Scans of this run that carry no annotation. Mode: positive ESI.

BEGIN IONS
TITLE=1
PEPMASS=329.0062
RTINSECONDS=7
80.974 8
88.113 6
89.115 3
98.984 100
104.991 2
128.950 2
174.990 37
176.989 17
181.090 3
183.067 5
197.083 5
246.923 2
247.010 5
251.001 30
252.996 42
255.120 20
262.985 11
269.197 2
329.006 68
END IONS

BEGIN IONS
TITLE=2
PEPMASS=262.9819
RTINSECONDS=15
82.999 8
101.008 15
101.951 3
104.992 60
105.025 3
111.005 3
119.017 3
139.038 3
141.067 2
142.978 2
143.017 6
143.054 27
161.031 3
161.064 9
180.977 8
181.016 2
203.075 9
203.112 27
204.938 3
220.976 2
221.092 2
262.981 100
END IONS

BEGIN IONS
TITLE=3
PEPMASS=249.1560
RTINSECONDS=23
82.943 3
98.919 5
104.992 3
106.997 3
112.895 26
114.894 54
116.889 17
134.019 2
136.046 32
150.978 13
166.951 100
166.995 3
167.003 17
167.086 6
191.033 9
192.014 14
END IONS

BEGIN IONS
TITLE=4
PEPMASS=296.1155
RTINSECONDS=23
96.921 27
98.919 17
104.107 5
112.895 13
114.892 100
116.890 76
136.938 11
137.944 6
138.936 13
149.023 6
156.043 5
166.004 5
184.016 4
214.057 6
214.836 11
214.868 4
220.065 4
236.040 7
236.883 8
236.992 8
238.882 15
296.119 6
END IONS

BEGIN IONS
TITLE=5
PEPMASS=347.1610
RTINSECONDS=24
100.917 10
112.896 10
114.893 17
122.923 3
136.939 12
151.951 3
166.950 100
167.962 4
182.962 5
192.017 3
206.976 4
208.013 11
218.940 4
248.953 13
249.027 7
249.048 6
264.922 30
264.986 7
265.029 14
265.057 5
270.827 6
347.160 8
END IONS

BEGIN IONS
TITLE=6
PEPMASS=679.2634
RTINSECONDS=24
112.895 13
136.939 20
138.936 12
186.995 19
218.941 24
234.915 19
236.914 12
268.998 95
276.900 21
292.874 19
300.945 28
316.920 18
318.915 37
334.892 17
433.002 55
482.921 14
498.897 17
514.840 13
515.006 100
580.901 21
581.901 36
679.262 13
END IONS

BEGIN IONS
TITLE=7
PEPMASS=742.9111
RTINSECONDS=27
136.939 20
202.969 4
218.943 31
234.917 10
284.972 14
292.877 3
300.946 70
316.920 48
332.896 2
382.949 17
398.923 21
414.899 4
448.979 3
464.953 42
480.927 61
496.901 8
546.957 17
562.931 82
578.905 43
644.934 28
660.908 8
742.912 100
END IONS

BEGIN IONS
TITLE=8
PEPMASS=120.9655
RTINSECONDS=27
51.024 1
53.004 3
61.040 21
61.067 100
61.089 9
79.991 10
103.115 3
120.968 24
END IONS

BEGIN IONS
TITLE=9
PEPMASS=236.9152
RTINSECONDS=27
131.084 1
136.940 56
138.938 100
176.878 4
177.052 1
219.087 3
236.916 13
END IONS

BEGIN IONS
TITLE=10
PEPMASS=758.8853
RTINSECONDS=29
136.940 15
218.944 16
234.915 12
300.945 34
316.919 52
324.908 9
382.946 9
398.923 16
414.894 8
425.136 7
464.955 7
480.925 45
496.902 30
562.931 22
578.900 78
594.879 21
660.822 7
660.904 21
660.963 8
699.082 8
699.093 8
758.885 100
END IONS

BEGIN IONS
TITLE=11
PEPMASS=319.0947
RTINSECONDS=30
79.056 2
94.929 8
129.068 2
136.940 29
138.938 45
147.115 2
160.901 4
169.104 2
176.874 4
189.162 5
218.941 8
220.941 22
221.066 3
236.887 2
236.915 13
237.043 3
237.092 2
237.105 2
261.103 2
274.909 6
301.216 12
319.097 100
END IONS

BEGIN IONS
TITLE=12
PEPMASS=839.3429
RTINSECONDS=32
425.137 31
453.168 100
839.343 12
END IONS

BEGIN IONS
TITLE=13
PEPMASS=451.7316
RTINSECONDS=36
133.085 8
239.146 25
392.149 11
437.191 100
END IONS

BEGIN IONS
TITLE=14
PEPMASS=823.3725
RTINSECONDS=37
409.162 17
437.193 100
453.167 4
823.372 24
END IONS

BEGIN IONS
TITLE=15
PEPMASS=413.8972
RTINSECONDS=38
88.115 6
100.113 12
119.085 100
120.087 18
129.057 3
133.065 36
133.101 3
134.066 14
173.132 6
182.083 3
379.282 9
397.202 14
END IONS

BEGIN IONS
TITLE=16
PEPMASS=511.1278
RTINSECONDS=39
96.922 2
97.076 2
437.195 19
451.716 3
453.167 100
511.123 19
END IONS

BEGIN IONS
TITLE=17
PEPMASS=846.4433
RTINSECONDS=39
119.085 15
135.080 4
281.138 8
295.118 2
397.202 2
415.212 100
432.239 48
846.443 15
END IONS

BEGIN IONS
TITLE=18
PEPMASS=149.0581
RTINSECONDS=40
50.015 2
50.023 1
51.025 10
53.041 4
55.023 1
65.040 12
77.039 57
80.026 2
93.035 2
95.049 4
105.033 76
121.028 16
133.063 1
149.059 100
END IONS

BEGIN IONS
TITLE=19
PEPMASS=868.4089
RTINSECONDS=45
453.169 100
454.173 97
END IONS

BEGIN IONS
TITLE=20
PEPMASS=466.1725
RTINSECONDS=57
151.015 2
163.014 3
175.017 1
260.991 1
293.037 1
294.036 2
307.014 1
337.023 47
349.094 2
350.101 4
365.138 2
393.086 100
405.162 1
406.165 9
449.148 93
449.209 2
466.173 29
END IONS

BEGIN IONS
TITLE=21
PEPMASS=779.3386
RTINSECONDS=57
365.137 56
381.109 6
408.185 2
437.155 6
437.194 100
779.345 27
END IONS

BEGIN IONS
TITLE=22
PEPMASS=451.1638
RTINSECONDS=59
117.007 2
119.084 6
120.088 4
135.019 2
147.017 2
165.029 5
175.014 6
231.078 2
275.067 7
313.122 2
331.129 24
337.117 2
339.037 7
377.089 8
387.192 5
391.164 14
395.101 36
419.281 2
433.155 10
433.332 2
434.181 19
451.162 100
END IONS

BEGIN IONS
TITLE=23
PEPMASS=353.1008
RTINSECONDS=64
74.098 2
75.102 1
119.085 2
133.066 2
201.163 1
205.094 1
230.248 2
232.919 3
261.217 2
265.176 4
271.168 5
279.091 3
279.196 2
293.247 1
303.195 3
317.247 2
317.290 1
321.207 1
321.243 8
335.258 3
335.290 1
353.099 100
END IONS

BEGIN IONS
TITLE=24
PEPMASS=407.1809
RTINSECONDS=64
133.063 3
195.123 1
295.035 1
343.223 4
347.149 11
347.250 2
351.096 4
407.180 100
END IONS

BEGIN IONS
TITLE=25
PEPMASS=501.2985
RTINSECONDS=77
59.062 36
86.071 1
88.112 1
102.131 1
104.105 1
119.085 2
119.092 1
133.060 1
419.183 9
419.208 1
440.959 2
442.257 2
483.306 2
484.256 1
499.736 1
501.296 100
END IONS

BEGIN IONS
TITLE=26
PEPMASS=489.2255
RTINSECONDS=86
59.062 2
79.053 2
105.070 33
119.049 8
119.083 4
135.079 2
209.132 4
247.092 2
249.106 7
369.163 4
369.180 11
383.147 4
392.348 1
409.360 1
416.209 10
429.238 8
429.284 5
430.241 6
472.277 6
489.229 100
END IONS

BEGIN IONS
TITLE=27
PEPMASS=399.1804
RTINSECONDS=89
59.062 1
111.044 2
119.086 2
129.054 3
133.067 2
133.086 1
135.080 5
136.082 2
199.069 2
209.104 2
256.963 10
263.130 2
279.160 3
298.186 2
299.162 18
317.116 3
338.969 11
339.173 9
341.178 4
357.175 4
381.317 8
399.182 100
END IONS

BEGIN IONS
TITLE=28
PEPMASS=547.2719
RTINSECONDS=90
59.062 17
104.105 19
105.111 7
119.086 100
124.999 10
133.065 10
133.086 15
165.092 5
184.074 83
185.076 21
186.076 5
248.207 5
251.138 9
292.239 5
403.239 6
404.243 6
487.189 11
487.222 6
488.225 23
529.348 41
530.379 41
545.576 6
END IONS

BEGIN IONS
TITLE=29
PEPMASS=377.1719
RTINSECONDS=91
98.977 2
119.083 1
133.064 1
159.116 7
214.956 1
256.965 32
261.044 1
274.974 8
309.186 3
316.177 3
317.145 2
317.179 100
318.186 2
335.188 7
377.174 42
END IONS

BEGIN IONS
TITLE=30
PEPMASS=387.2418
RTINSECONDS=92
59.062 4
83.049 2
105.071 9
121.066 1
222.963 5
251.045 4
267.163 100
275.071 4
285.173 34
286.178 2
327.081 12
327.188 14
327.207 5
327.220 1
331.131 8
338.284 1
345.195 12
345.232 6
369.242 3
370.126 1
370.267 3
END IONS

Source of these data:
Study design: Pregnant sheep were exposed to three doses of bisphenol A (BPA) during gestation, and plasma lipid profiles were compared with untreated controls. The aim is to test whether gestational BPA exposure alters circulating free fatty acids and causes dyslipidemia.
Run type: pooled QC
Dataset: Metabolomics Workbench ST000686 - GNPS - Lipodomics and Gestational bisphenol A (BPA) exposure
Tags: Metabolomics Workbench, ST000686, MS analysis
